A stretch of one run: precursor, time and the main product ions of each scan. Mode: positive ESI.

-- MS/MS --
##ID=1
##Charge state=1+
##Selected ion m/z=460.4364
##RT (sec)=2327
#m/z, intensidade
131.0094, 100
442.3971, 31
113.0773, 31
443.2989, 15
205.1155, 12
404.3710, 12
415.4107, 10
416.3730, 10
400.4088, 9
425.0299, 7

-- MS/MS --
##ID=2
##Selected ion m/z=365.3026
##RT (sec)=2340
#m/z, intensidade
365.3035, 100
109.1011, 6
347.3258, 5
111.1170, 4
155.1069, 4
151.1471, 4
348.3332, 3
307.2717, 3
335.0911, 3
261.1554, 3

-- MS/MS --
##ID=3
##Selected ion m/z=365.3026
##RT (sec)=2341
#m/z, intensidade
95.0680, 100
221.2725, 98
235.2516, 84
125.0752, 80
123.0771, 74
153.1224, 69
98.0431, 67
147.1825, 64
193.1712, 61
165.1063, 60

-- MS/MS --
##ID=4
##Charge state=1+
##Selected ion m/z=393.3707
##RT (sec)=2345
#m/z, intensidade
375.4252, 100
376.3924, 28
281.3304, 23
150.0789, 23
149.0326, 21
357.4381, 20
280.2263, 19
150.9899, 15
279.1518, 15
165.1627, 15

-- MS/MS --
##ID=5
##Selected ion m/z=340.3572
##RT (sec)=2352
#m/z, intensidade
323.3644, 100
280.3333, 67
281.0030, 33
305.3642, 28
267.2965, 26
185.1932, 24
310.3697, 22
298.2859, 22
325.1408, 17
304.3808, 12

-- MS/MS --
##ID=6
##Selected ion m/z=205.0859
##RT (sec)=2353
#m/z, intensidade
205.0883, 100
187.9243, 62
162.9295, 50
149.1331, 29
164.9202, 29
115.0172, 24
135.1147, 20
128.1230, 20
102.9316, 18
91.1099, 18

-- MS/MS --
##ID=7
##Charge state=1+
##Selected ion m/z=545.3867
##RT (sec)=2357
#m/z, intensidade
527.4110, 100
485.4817, 79
528.4153, 68
500.3787, 65
509.5637, 49
431.4098, 38
330.0932, 23
447.4988, 23
473.1109, 23
471.3969, 20

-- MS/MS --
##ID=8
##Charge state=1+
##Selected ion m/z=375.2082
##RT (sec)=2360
#m/z, intensidade
375.2078, 100
319.1454, 73
263.0830, 17

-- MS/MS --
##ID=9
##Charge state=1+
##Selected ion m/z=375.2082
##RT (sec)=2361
#m/z, intensidade
319.1859, 100
357.3851, 15
359.1303, 13
320.3055, 11

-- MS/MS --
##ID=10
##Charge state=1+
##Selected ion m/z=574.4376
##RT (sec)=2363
#m/z, intensidade
487.4955, 100
556.5646, 89
339.3213, 88
555.5865, 83
313.3682, 71
564.1661, 59
314.3240, 57
539.5464, 53
557.5211, 50
161.1676, 33

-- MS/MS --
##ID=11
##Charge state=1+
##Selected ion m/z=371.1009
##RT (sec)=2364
#m/z, intensidade
285.0095, 100
355.0695, 62
266.9986, 28
342.3724, 14
352.3569, 11
281.0506, 7
343.3778, 5
299.0621, 5
149.0444, 4

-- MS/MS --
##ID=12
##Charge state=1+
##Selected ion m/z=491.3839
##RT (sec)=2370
#m/z, intensidade
473.5569, 100
433.4096, 40
431.4962, 29
435.4424, 19
434.4717, 13
349.3737, 12
446.5192, 11
474.5233, 10
482.9599, 9
482.3280, 7

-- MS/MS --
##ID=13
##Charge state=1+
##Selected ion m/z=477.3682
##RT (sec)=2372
#m/z, intensidade
459.5241, 100
460.3740, 45
432.4328, 24
417.2201, 17
419.4603, 13
421.4093, 10
349.3750, 9
441.4784, 8
449.7757, 7
189.0640, 7

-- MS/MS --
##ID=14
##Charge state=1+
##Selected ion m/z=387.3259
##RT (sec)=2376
#m/z, intensidade
201.1081, 100
173.0442, 14
327.3269, 10
219.1691, 7
341.2570, 6
370.4500, 5

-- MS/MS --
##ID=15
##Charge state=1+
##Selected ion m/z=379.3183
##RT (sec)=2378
#m/z, intensidade
361.3776, 100
343.3388, 21
323.3082, 15
362.3486, 12
281.2709, 12
193.1865, 12
169.1799, 10
333.4105, 10
122.9854, 9
267.2742, 9

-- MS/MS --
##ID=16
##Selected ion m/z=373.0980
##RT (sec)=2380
#m/z, intensidade
357.0674, 100
287.0065, 46
268.9959, 18
285.0102, 13
286.0103, 9
266.9987, 5
283.2614, 4

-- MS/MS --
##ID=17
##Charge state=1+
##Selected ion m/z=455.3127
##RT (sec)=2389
#m/z, intensidade
437.5194, 100
315.2788, 50
438.4883, 48
329.2393, 29
216.2205, 27
413.4862, 15
283.2334, 12
342.9022, 11
239.2307, 10
287.2605, 9

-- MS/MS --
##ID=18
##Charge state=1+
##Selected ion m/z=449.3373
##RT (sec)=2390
#m/z, intensidade
431.4019, 100
432.4464, 15
403.4449, 14
389.3771, 13
391.2322, 13
347.1218, 12
291.2599, 10
440.3995, 9
185.1158, 8
438.6617, 8

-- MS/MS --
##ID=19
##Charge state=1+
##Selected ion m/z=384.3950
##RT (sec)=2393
#m/z, intensidade
366.4427, 100
367.3645, 17

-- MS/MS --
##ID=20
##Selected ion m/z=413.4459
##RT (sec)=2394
#m/z, intensidade
301.1406, 100
189.0155, 21
302.1448, 13
171.0051, 11

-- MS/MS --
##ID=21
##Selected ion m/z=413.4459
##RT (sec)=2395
#m/z, intensidade
395.3582, 100
301.2513, 73
396.4166, 17
255.3177, 12
273.2621, 12
231.1892, 11
404.9099, 9
302.2243, 8
381.3824, 8
213.1791, 8

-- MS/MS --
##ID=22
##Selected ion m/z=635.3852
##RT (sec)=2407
#m/z, intensidade
457.2503, 100
579.3232, 60
401.1878, 50
635.3855, 40
523.2580, 19
513.3105, 6
429.2162, 6
161.0949, 5
623.5280, 4
102.9731, 4

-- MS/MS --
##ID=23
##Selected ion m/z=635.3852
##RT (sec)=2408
#m/z, intensidade
579.4299, 100
457.3258, 41
523.3953, 14
618.6870, 11
492.3837, 7
513.4976, 6
617.5063, 6
573.5519, 6
588.6381, 4
591.1738, 4

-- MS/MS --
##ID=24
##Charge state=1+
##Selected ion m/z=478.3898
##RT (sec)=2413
#m/z, intensidade
434.3923, 100
433.3954, 14

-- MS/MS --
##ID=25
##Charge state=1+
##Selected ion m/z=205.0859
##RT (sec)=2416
#m/z, intensidade
205.0860, 100
187.9239, 58
164.9183, 50
135.1168, 40
149.1324, 36
125.0607, 26

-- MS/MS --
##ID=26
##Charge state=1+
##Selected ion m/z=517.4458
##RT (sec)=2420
#m/z, intensidade
405.3240, 100
363.3440, 13
502.5258, 11
445.5157, 4
461.3324, 4

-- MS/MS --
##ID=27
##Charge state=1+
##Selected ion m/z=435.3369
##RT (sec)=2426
#m/z, intensidade
417.5055, 100
377.4130, 51
127.0918, 45
128.1135, 38
291.1930, 36
141.0709, 33
309.2336, 32
375.2592, 32
142.0354, 26
276.1976, 24

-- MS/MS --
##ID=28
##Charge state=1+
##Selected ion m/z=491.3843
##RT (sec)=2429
#m/z, intensidade
473.4709, 100
431.3882, 22
483.1722, 16
433.2549, 14
434.6990, 12
449.4717, 10
447.5435, 10
417.4453, 9
435.4345, 8
229.1529, 8

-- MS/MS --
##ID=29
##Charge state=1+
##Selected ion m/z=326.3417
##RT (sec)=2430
#m/z, intensidade
308.2919, 100
250.9908, 83
127.0439, 48
268.1581, 31
267.1319, 24
129.0104, 24
174.9801, 24
183.1449, 20
99.0659, 18
284.0255, 15

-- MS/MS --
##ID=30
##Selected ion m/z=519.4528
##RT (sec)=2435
#m/z, intensidade
407.4199, 100
406.3961, 79
501.5438, 28
504.5861, 18
364.3154, 13
365.4521, 10
459.4587, 5

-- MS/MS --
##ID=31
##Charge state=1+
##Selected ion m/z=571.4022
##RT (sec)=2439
#m/z, intensidade
553.6018, 100
554.5251, 83
512.3543, 36
552.4346, 32
563.0542, 25
539.6401, 21
490.8361, 17
543.6941, 15
525.9803, 14
527.3292, 14

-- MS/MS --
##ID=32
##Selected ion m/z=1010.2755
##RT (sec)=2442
#m/z, intensidade
636.3416, 100
654.2629, 71
340.0743, 14
993.5213, 11
656.7198, 6
992.4252, 5
496.1826, 4
858.7668, 4

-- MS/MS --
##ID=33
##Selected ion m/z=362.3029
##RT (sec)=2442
#m/z, intensidade
251.1979, 100
278.8155, 15
346.3583, 15
324.9029, 14
100.9118, 14
254.0381, 14

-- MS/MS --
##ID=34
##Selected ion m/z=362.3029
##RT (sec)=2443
#m/z, intensidade
344.1879, 100
345.3348, 46
302.2888, 30
132.0316, 25
251.2561, 25
157.1939, 21
270.3323, 17
304.9573, 16
202.9044, 15
260.1416, 13

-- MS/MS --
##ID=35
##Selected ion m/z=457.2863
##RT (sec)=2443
#m/z, intensidade
457.2823, 100
401.2234, 23
316.1599, 2
330.1769, 2
329.1758, 1
315.1555, 1
345.1607, 1

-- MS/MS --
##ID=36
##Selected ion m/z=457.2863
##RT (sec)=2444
#m/z, intensidade
401.2463, 100
439.4928, 18
440.4496, 14
345.2292, 7
438.8310, 7
402.3656, 6
373.3412, 5
397.2091, 4

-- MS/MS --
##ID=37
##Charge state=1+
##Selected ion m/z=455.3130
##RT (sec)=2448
#m/z, intensidade
437.2608, 100
329.2693, 97
315.2336, 72
438.4090, 66
413.4330, 63
174.9802, 33
446.8628, 17
283.0771, 15
397.2347, 15
410.5007, 13

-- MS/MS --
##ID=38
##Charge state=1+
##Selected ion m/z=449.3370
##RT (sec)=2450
#m/z, intensidade
431.4559, 100
329.4029, 32
432.4641, 15
391.3608, 12
393.4175, 11
347.4277, 11
389.4521, 11
141.1512, 10
150.9941, 10
109.0833, 8

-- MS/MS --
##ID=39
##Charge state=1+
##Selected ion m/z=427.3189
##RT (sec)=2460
#m/z, intensidade
269.1552, 100
307.2256, 40
409.2433, 35
315.3585, 19
128.9309, 18
410.4585, 17
217.0851, 17
287.3125, 17
203.1570, 14
111.0570, 13

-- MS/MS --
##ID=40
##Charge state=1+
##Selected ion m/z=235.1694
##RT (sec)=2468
#m/z, intensidade
118.1529, 100
217.1694, 44
175.0807, 23
207.1610, 19
94.9416, 12
179.0018, 8
123.1015, 8
101.1116, 4
136.1063, 4
151.0697, 4

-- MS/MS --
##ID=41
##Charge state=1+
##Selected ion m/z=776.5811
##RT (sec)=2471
#m/z, intensidade
183.9252, 100
591.6594, 22
758.7561, 17
689.5874, 5

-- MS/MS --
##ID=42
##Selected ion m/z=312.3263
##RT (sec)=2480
#m/z, intensidade
294.3178, 100
267.2433, 70
228.1939, 54
81.0174, 40
99.0721, 32
134.9541, 27
234.2022, 26
232.0290, 25
277.3102, 25
191.1839, 24

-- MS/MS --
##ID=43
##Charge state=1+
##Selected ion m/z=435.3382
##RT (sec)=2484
#m/z, intensidade
417.4845, 100
291.2247, 75
277.2393, 57
141.0652, 50
127.1442, 48
290.2627, 42
276.1858, 42
85.0506, 34
128.1235, 28
289.3404, 27

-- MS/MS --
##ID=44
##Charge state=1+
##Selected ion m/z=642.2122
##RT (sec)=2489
#m/z, intensidade
355.0985, 100
593.3186, 99
623.7079, 71
597.6422, 61
386.4583, 54
625.5396, 52
371.1724, 44
567.6043, 43
624.5359, 35
488.4469, 34

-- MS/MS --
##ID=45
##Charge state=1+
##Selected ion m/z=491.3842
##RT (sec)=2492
#m/z, intensidade
473.5229, 100
474.4542, 24
455.4167, 21
417.4224, 19
311.3694, 11
433.5274, 11
431.4669, 9
449.3306, 8
444.7261, 8
233.2218, 8

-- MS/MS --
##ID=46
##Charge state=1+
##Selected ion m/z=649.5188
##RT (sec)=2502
#m/z, intensidade
339.4111, 100
631.6247, 52
265.3151, 35
363.3442, 30
173.1986, 20
589.5731, 18
181.0854, 15
321.3453, 15
367.3726, 14
227.1725, 14

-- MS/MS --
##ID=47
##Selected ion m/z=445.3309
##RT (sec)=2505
#m/z, intensidade
307.2386, 100
429.0666, 95
139.0359, 66
141.0976, 39
289.1538, 33
427.3721, 24
287.1938, 22
305.2300, 20
148.9741, 10
99.1078, 8

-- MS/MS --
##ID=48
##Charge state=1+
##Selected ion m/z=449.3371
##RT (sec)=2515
#m/z, intensidade
431.5175, 100
391.2710, 18
123.0575, 13
383.4683, 13
403.3477, 11
413.3993, 10
389.2598, 10
205.2585, 8
193.2151, 8
169.0688, 8

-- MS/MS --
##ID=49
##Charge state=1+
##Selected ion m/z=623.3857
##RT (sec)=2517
#m/z, intensidade
511.2607, 100
455.1981, 61
567.3233, 23
399.1360, 10

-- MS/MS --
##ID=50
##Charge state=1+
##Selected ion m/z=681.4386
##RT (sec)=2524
#m/z, intensidade
636.5117, 100
664.7980, 98
623.7504, 94
621.5347, 84
646.6846, 75
441.1897, 61
560.6763, 54
283.2602, 54
625.5936, 52
549.8122, 49

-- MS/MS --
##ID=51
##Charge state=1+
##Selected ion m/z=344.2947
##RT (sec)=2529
#m/z, intensidade
327.2769, 100
106.1164, 52
240.2916, 45
274.2499, 25
329.3354, 24
263.0481, 23
302.1667, 18
267.1791, 17
300.6956, 17
270.3409, 16

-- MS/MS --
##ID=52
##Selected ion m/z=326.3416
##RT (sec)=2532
#m/z, intensidade
251.0767, 100
309.2097, 25
281.2921, 18
183.1482, 12
284.1407, 10
169.1800, 8
97.0898, 6
196.2023, 6
175.0587, 5
185.0555, 5

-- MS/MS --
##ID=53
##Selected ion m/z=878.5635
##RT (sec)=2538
#m/z, intensidade
287.0510, 100
791.7559, 24
870.2901, 10
594.5118, 9
861.7491, 8
597.4990, 7
651.6279, 7
599.7484, 7
741.7224, 6
860.9897, 6

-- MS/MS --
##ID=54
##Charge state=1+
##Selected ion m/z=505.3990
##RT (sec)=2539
#m/z, intensidade
487.4865, 100
445.2356, 29
488.5092, 25
449.3601, 22
333.2613, 13
447.4429, 13
329.2959, 12
486.4344, 12
417.4791, 11
461.6703, 11

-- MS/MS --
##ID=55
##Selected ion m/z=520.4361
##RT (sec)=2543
#m/z, intensidade
503.4507, 100
502.5628, 66
474.3281, 14
475.4962, 13
462.4389, 11
509.1558, 10
415.3630, 8
477.3894, 7
123.0503, 7
353.3463, 7

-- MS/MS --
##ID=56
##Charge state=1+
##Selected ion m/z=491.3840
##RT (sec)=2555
#m/z, intensidade
473.3651, 100
446.3752, 37
474.3667, 20
431.4056, 19
482.7340, 7
419.3790, 7
415.4510, 6
445.5393, 6
389.3208, 6
443.3565, 5

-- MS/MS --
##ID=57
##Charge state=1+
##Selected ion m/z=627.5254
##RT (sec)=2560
#m/z, intensidade
340.3302, 100
341.3276, 83
339.3115, 51
609.6260, 7
269.3116, 7
270.2847, 6
203.2357, 6

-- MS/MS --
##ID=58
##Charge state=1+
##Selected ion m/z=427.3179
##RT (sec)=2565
#m/z, intensidade
269.2448, 100
409.4960, 41
315.2560, 22
287.2155, 20
128.9180, 16
371.3671, 11
408.4383, 7
217.1808, 6
259.2279, 6
381.3707, 5

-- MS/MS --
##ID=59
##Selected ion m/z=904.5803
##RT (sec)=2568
#m/z, intensidade
287.0248, 100
844.7676, 29
880.6859, 19
886.8830, 19
461.3613, 16
327.1226, 16
887.5496, 15
819.7364, 15
846.1788, 14
847.0286, 13

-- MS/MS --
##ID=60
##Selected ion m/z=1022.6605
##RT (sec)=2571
#m/z, intensidade
1004.7250, 100
842.8544, 81
518.5067, 62
626.6290, 44
878.0745, 41
916.6347, 37
680.7021, 34
822.6456, 30
879.9266, 28
573.5356, 27

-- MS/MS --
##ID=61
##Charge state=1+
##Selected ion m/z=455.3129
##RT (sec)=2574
#m/z, intensidade
438.4083, 100
315.2785, 58
329.2547, 52
395.2961, 33
446.8526, 24
343.3152, 24
436.5030, 23
439.4103, 18
201.1030, 17
227.2513, 17

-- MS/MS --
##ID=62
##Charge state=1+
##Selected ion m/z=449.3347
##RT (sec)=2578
#m/z, intensidade
431.4384, 100
308.1947, 62
309.2267, 54
290.2213, 26
307.3300, 25
142.1406, 23
141.1467, 22
291.2054, 20
391.4080, 18
329.3425, 15

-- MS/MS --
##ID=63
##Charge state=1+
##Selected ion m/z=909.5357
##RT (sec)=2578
#m/z, intensidade
283.0189, 100
284.0223, 24
285.0231, 11
649.5070, 9
627.5245, 7
648.5027, 6
626.5239, 5
340.2925, 4

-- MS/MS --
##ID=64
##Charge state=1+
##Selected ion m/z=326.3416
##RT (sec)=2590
#m/z, intensidade
308.3617, 100
242.2849, 68
200.1260, 66
172.0824, 53
71.0879, 35
284.2046, 33
309.1979, 31
111.0764, 30
97.0464, 30
214.2328, 30

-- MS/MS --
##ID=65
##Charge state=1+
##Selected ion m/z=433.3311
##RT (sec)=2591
#m/z, intensidade
275.0979, 100
289.1938, 89
141.0670, 64
148.9670, 61
127.0557, 56
85.0533, 33
293.1796, 23
307.2128, 19
99.1004, 12
415.4004, 7

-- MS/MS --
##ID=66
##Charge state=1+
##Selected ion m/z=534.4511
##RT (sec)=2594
#m/z, intensidade
516.6254, 100
517.5067, 85
525.5102, 26
476.6819, 26
499.7267, 21
471.5637, 14
506.7489, 12
475.2735, 12
515.6772, 11
379.4679, 11

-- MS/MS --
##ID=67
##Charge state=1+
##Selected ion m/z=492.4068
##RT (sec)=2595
#m/z, intensidade
448.3879, 100
447.4548, 19
437.2695, 7

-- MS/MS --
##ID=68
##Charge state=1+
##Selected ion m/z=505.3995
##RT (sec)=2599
#m/z, intensidade
487.5237, 100
496.7684, 20
417.3625, 11
488.3253, 9
477.7667, 8
265.2261, 8
447.3605, 6
433.4742, 6
497.4919, 6
434.3512, 6

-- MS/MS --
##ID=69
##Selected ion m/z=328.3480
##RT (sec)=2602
#m/z, intensidade
311.3041, 100
251.1761, 91
253.0481, 69
230.2162, 59
285.9041, 51
176.8579, 41
252.0488, 40
240.2175, 36
238.0294, 30
158.1386, 23

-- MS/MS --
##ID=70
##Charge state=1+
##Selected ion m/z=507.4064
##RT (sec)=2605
#m/z, intensidade
489.4933, 100
490.5457, 25
243.0397, 11
477.4850, 10
409.4730, 8
241.1574, 8
461.5357, 8
329.3747, 7
449.6863, 7
447.6600, 7

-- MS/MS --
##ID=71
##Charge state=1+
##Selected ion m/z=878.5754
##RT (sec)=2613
#m/z, intensidade
791.7543, 100
287.0748, 29
860.8712, 27
698.7879, 21
861.8296, 12
819.6954, 10
798.8451, 8
792.7080, 8
619.5909, 8
820.5904, 8

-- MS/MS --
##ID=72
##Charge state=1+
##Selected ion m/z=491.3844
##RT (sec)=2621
#m/z, intensidade
473.5458, 100
446.4048, 39
474.3903, 24
483.1800, 16
455.4275, 11
270.3162, 9
385.4174, 8
179.1814, 8
341.1537, 8
417.6506, 7

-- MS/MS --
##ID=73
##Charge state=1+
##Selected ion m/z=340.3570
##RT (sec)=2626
#m/z, intensidade
322.4016, 100
256.2908, 10
241.2603, 9
325.3109, 8
294.2291, 7
281.2636, 6
318.7826, 6
171.1112, 6
255.2788, 5
174.1049, 5

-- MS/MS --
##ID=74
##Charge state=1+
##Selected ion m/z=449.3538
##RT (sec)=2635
#m/z, intensidade
309.2548, 100
141.1156, 77
308.2437, 73
142.1155, 67
290.1953, 61
291.2191, 55
85.0899, 43
431.5226, 27
99.0797, 26
307.2706, 23

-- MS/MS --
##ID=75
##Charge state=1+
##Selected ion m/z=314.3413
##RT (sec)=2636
#m/z, intensidade
296.3413, 100
270.1074, 9
230.2710, 5
279.2902, 4
167.2062, 4

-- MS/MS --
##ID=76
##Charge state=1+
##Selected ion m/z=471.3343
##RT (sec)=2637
#m/z, intensidade
471.3345, 100
330.1753, 60
329.1719, 28
331.1765, 14
171.0053, 11
415.2397, 7
189.0165, 4
172.0079, 4

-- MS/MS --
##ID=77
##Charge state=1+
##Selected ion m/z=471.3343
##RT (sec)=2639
#m/z, intensidade
330.2889, 100
453.4976, 58
331.2809, 49
270.2950, 47
329.3058, 41
454.4547, 34
271.2141, 32
415.3148, 19
425.3982, 11
371.3524, 10

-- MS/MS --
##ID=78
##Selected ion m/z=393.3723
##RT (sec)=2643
#m/z, intensidade
393.3751, 100
137.1324, 79
183.1378, 68
123.1167, 62
375.3615, 61
109.1010, 56
95.0852, 40
111.1167, 38
151.1480, 37
165.1639, 35

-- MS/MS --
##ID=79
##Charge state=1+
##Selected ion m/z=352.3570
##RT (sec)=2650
#m/z, intensidade
303.3504, 100
254.2146, 75
142.1142, 70
226.1489, 66
198.2407, 54
156.1564, 39
128.0902, 27
293.3185, 26
297.1683, 24
163.0901, 24

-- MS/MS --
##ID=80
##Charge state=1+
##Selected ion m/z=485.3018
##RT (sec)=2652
#m/z, intensidade
467.3718, 100
468.5124, 50
425.4977, 30
427.4193, 21
477.5062, 18
137.0666, 17
439.2963, 14
401.3430, 13
411.4906, 11
370.4054, 11

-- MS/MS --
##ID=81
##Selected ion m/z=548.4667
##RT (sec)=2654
#m/z, intensidade
530.5801, 100
540.1516, 39
531.6375, 35
488.4814, 33
313.2830, 28
348.4136, 26
474.5398, 18
389.3806, 17
512.5722, 17
276.2400, 15

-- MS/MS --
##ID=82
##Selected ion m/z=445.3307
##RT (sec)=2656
#m/z, intensidade
132.1383, 100
314.3416, 35
149.0233, 13
427.3574, 10
341.0158, 8
359.0290, 7

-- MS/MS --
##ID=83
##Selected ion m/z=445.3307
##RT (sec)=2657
#m/z, intensidade
427.4468, 100
314.3835, 98
429.1824, 97
132.0408, 83
139.0584, 58
289.1148, 49
307.3048, 38
141.1627, 35
287.2660, 33
305.2238, 11

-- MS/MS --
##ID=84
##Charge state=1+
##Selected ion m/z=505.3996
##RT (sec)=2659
#m/z, intensidade
487.5654, 100
442.5199, 21
431.4065, 21
459.7291, 18
133.8646, 13
447.5148, 12
378.6636, 12
123.0842, 11
421.3397, 10
375.4293, 9

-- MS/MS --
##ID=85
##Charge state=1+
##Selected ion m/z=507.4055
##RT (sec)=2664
#m/z, intensidade
489.5770, 100
447.5033, 26
490.4100, 23
271.1752, 10
243.1035, 9
445.5382, 9
451.3551, 9
224.9803, 8
409.4112, 7
477.5081, 6

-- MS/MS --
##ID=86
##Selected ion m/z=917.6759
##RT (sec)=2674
#m/z, intensidade
470.4072, 100
471.4199, 72
469.4091, 62
287.0269, 5

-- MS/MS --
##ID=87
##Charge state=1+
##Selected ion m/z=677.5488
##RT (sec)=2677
#m/z, intensidade
184.0732, 100
185.0768, 28
186.0775, 13

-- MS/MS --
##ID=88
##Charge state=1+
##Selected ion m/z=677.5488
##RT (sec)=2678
#m/z, intensidade
183.9831, 100
184.9771, 37
659.5927, 19
185.9907, 17

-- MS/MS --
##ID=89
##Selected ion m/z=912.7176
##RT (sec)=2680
#m/z, intensidade
827.6433, 100
912.7090, 77
652.5997, 55
854.6479, 29
826.8348, 21
894.7506, 21
895.6067, 15
739.7097, 14
637.0312, 13
825.6475, 13

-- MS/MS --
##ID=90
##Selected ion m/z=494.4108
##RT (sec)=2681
#m/z, intensidade
449.4605, 100
476.5219, 13
447.8127, 5
477.5528, 5

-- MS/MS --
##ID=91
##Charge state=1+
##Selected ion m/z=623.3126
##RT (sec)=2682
#m/z, intensidade
606.1685, 100
267.2632, 61
321.9523, 48
604.4893, 12
249.2975, 5

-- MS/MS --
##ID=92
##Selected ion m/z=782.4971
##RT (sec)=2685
#m/z, intensidade
207.9980, 100
638.4517, 50
184.0733, 48
697.5248, 29
575.5030, 28
514.4589, 18
597.4843, 17
599.5004, 8
146.9818, 8
120.9661, 7

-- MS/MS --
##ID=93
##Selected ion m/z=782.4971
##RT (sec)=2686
#m/z, intensidade
697.6535, 100
723.6207, 26
207.9617, 14
336.4074, 13
575.5686, 12
695.5206, 11
597.6406, 11
183.9817, 6
599.6400, 4

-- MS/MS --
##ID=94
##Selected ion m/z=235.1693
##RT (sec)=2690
#m/z, intensidade
118.1350, 100
217.2582, 46
179.2293, 30
177.0314, 20
108.8566, 5
139.0451, 4
199.1564, 4

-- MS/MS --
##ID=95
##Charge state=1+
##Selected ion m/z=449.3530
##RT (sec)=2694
#m/z, intensidade
291.0984, 100
141.0170, 99
290.1385, 93
142.0182, 78
309.1603, 52
289.1261, 43
308.1801, 37
85.0233, 37
99.0263, 33
143.0107, 23

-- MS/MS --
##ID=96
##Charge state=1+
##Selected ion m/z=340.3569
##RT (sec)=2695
#m/z, intensidade
322.3266, 100
323.4008, 63
325.0268, 28
265.2574, 19
266.2776, 17
280.2148, 14
221.2255, 13
335.1273, 13
130.9794, 7
257.2204, 7

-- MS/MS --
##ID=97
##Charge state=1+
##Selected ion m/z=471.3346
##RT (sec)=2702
#m/z, intensidade
330.1985, 100
329.2966, 59
453.6523, 42
271.2237, 25
331.3120, 22
415.4292, 14
412.4820, 13
452.8142, 11
463.1813, 10
454.5468, 9

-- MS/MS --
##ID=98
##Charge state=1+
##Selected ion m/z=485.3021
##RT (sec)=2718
#m/z, intensidade
467.4637, 100
468.4988, 75
425.3935, 61
466.5717, 56
411.2971, 34
449.1712, 32
429.3632, 23
279.2359, 18
307.3676, 18
437.6616, 16

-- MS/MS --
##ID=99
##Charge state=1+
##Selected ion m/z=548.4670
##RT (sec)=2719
#m/z, intensidade
530.4933, 100
531.4073, 29
539.9679, 17
488.6700, 8
489.4319, 7
237.2465, 7
348.3027, 6
518.6313, 6
503.4577, 6
506.5045, 5

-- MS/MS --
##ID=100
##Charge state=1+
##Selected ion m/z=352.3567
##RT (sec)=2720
#m/z, intensidade
334.3605, 100
111.0780, 61
335.3970, 59
166.1171, 38
125.0152, 36
198.2137, 29
307.3547, 25
179.0855, 22
94.9423, 22
228.2653, 20

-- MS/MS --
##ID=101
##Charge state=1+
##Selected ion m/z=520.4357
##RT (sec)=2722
#m/z, intensidade
447.4053, 100
503.4639, 91
502.5750, 50
460.3704, 11
492.6002, 11
433.4539, 8
474.6881, 8
485.5043, 8
462.4539, 6
205.1638, 6

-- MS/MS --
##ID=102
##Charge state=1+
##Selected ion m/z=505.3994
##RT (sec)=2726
#m/z, intensidade
496.4363, 100
497.2039, 79
296.3451, 75
416.1188, 72
445.4787, 71
187.0728, 70
331.6891, 50
461.9166, 49
135.0311, 45
421.4833, 42

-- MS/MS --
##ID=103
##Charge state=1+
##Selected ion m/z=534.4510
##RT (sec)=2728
#m/z, intensidade
516.5299, 100
517.5721, 29
476.3896, 24
447.4907, 19
499.2953, 10
477.4736, 8
446.7475, 8
205.0393, 7
525.9531, 7
470.6597, 7

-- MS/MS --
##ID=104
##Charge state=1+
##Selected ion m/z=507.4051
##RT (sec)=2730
#m/z, intensidade
489.5926, 100
447.3350, 21
271.1736, 14
448.4224, 14
449.4633, 13
488.6695, 11
471.5505, 9
253.1576, 9
419.4811, 9
495.4634, 7

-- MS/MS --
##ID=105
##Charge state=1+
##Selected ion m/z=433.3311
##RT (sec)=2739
#m/z, intensidade
289.1828, 100
275.2069, 91
141.1196, 60
149.0493, 57
127.1617, 44
85.0408, 35
307.1993, 27
293.2015, 27
321.0123, 12
323.0917, 12

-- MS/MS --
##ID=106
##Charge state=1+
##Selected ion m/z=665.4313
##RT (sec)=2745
#m/z, intensidade
647.5334, 100
609.4570, 33
591.5329, 16
553.4918, 5

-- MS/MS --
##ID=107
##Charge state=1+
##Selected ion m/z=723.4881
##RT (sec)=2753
#m/z, intensidade
540.4746, 100
664.4673, 29
184.0730, 14
146.9816, 13

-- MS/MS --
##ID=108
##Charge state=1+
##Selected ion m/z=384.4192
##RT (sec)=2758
#m/z, intensidade
366.3948, 100
212.2521, 57
328.3438, 20
367.4075, 13
113.0078, 6
311.2795, 5
342.2209, 5
131.0637, 5
268.3111, 4
349.4014, 4

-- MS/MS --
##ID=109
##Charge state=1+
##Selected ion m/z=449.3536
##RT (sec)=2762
#m/z, intensidade
291.1040, 100
290.1463, 91
141.0294, 79
142.0569, 66
289.1994, 46
85.0138, 32
309.1820, 28
99.0641, 25
308.2277, 20
100.0434, 15

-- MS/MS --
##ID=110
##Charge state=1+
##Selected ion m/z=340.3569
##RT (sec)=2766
#m/z, intensidade
322.2681, 100
266.2994, 87
323.1941, 50
242.2908, 37
252.0718, 35
280.2306, 32
164.1591, 31
257.1971, 28
325.0613, 28
267.2187, 27

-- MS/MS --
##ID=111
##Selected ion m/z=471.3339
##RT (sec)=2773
#m/z, intensidade
453.5117, 100
271.3308, 56
454.5414, 35
330.3750, 35
452.5430, 25
435.7596, 24
411.4988, 20
353.6842, 19
446.5077, 18
331.3191, 15

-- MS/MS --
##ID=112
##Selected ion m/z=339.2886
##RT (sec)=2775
#m/z, intensidade
321.2988, 100
247.3077, 53
135.0838, 35
121.1336, 32
95.0426, 29
163.2044, 27
227.2662, 27
177.0976, 20
269.3103, 17
251.2749, 11

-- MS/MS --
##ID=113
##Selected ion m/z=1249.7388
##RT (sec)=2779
#m/z, intensidade
884.7087, 100
1046.7859, 66
885.7313, 7
1047.7638, 6
730.3651, 4

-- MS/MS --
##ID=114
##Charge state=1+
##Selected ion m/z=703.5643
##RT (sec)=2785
#m/z, intensidade
183.9944, 100
184.9664, 28
685.7676, 15
185.9588, 8

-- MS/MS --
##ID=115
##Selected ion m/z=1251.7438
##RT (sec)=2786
#m/z, intensidade
885.7112, 100
1047.8170, 71
886.7427, 35
884.7295, 35
1048.7950, 32
1046.8492, 12
730.4000, 5

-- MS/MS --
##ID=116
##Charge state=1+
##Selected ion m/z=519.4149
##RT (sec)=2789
#m/z, intensidade
501.4727, 100
463.3832, 87
502.4740, 19
407.4066, 14
460.8928, 9
503.4179, 8
483.5488, 8
363.3088, 8
217.0876, 8
455.6961, 7

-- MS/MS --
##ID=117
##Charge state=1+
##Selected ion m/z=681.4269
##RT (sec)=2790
#m/z, intensidade
513.2397, 100
184.0732, 98
569.3013, 79
185.0766, 36
186.0770, 30
537.2764, 27
591.3613, 25
535.2969, 23
625.3683, 15
495.2736, 14

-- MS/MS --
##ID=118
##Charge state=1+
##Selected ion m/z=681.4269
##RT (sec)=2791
#m/z, intensidade
625.4377, 100
569.4026, 25
647.6688, 13
184.1014, 6
540.6718, 5

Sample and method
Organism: Homo sapiens
Instrument: LTQ Orbitrap Velos
Study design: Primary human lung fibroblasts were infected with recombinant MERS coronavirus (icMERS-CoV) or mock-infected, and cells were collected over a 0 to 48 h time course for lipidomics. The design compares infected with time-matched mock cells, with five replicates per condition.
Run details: time: 24 h; material: primary lung fibroblasts; treatment: mock infection (no virus); method: lipidomics LC-MS/MS, positive mode, HSS T3, LTQ Orbitrap Velos
Study: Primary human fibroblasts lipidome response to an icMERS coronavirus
